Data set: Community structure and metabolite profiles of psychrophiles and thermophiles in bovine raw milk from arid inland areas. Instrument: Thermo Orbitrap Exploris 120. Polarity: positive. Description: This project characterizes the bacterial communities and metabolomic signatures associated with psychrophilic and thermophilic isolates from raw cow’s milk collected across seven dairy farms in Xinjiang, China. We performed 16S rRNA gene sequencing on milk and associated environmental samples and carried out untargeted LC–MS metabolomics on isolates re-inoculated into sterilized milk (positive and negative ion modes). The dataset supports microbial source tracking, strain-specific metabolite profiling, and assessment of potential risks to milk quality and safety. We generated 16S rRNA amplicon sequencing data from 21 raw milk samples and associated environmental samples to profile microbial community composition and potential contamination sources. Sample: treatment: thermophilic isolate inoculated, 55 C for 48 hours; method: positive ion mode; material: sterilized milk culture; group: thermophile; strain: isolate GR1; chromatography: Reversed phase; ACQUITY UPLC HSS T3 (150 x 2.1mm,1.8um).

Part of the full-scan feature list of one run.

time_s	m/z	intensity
408	800.6182	2.2e5
408	571.3264	2.0e5
408	702.5073	1.6e5
408	751.4037	1.4e5
408	762.5998	1.3e5
408	429.3736	1.2e5
408	655.6097	1.1e5
408	890.5798	1.1e5
408	552.5083	3.3e5
408	558.4384	2.5e5
408	509.5862	1.7e5
408	341.3059	1.6e5
408	489.3142	1.9e5
408	123.0920	1.5e5
408	112.9671	1.1e5
408	700.6469	3.5e5
408	181.9887	1.4e5
408	863.6196	1.0e5
409	878.6999	1.4e5
409	409.3841	1.4e5
409	273.2626	1.3e5
409	183.9891	1.2e5
409	503.1090	1.1e5
409	699.6439	1.1e5
409	180.9902	2.0e5
409	768.5563	1.4e5
409	339.2091	1.8e5
409	407.3475	1.6e5
409	299.0627	1.2e5
409	399.3095	1.0e5
410	846.8185	1.8e5
410	441.2282	2.8e5
410	382.4418	1.9e5
410	971.2115	1.7e5
410	862.2324	1.6e5
410	737.5476	1.5e5
410	862.6278	1.3e5
410	321.1675	2.6e5
410	343.1494	1.7e5
410	651.3673	1.5e5
410	110.5186	1.1e5
411	341.3618	2.4e5
411	721.5106	1.7e5
411	137.9878	1.6e5
411	392.3417	2.0e5
411	421.2495	1.7e5
411	853.5971	1.6e5
411	454.8183	1.5e5
411	116.0709	1.3e5
411	191.1798	1.0e5
411	354.4105	3.0e5
411	399.2668	2.7e5
411	761.2221	1.7e5
411	365.1947	1.7e5
411	763.3802	1.6e5
411	798.5685	1.5e5
411	741.5271	1.4e5
411	343.2120	1.4e5
411	468.3905	1.4e5
411	738.5489	1.3e5
411	863.8148	1.2e5
411	629.3851	1.2e5
411	844.4075	1.1e5
411	519.4394	1.1e5
412	349.2747	3.4e5
412	407.3683	3.2e5
412	781.5636	2.6e5
412	576.5082	2.5e5
412	636.4847	2.4e5
412	517.4242	2.1e5
412	843.6126	1.9e5
412	265.2533	1.8e5
412	408.3704	1.7e5
412	400.3430	1.0e5
412	278.2486	3.0e5
412	355.2278	2.2e5
412	375.1216	1.9e5
412	413.3249	1.6e5
412	548.8648	1.5e5
412	784.5801	1.5e5
412	780.9741	1.3e5
412	699.6445	1.3e5
412	124.0930	1.3e5
412	444.3245	1.2e5
412	358.3689	1.2e5
412	213.1141	1.2e5
412	762.6000	1.2e5
412	215.1259	1.1e5
412	577.3724	1.1e5
412	702.5072	1.1e5
412	129.0662	1.0e5
412	559.5462	9.9e4
412	363.6983	2.1e5
412	239.1494	1.4e5
412	611.3749	1.4e5
412	691.5409	1.3e5
412	153.9937	1.2e5
413	383.7099	1.8e5
413	713.5195	2.1e5
413	858.6268	1.9e5
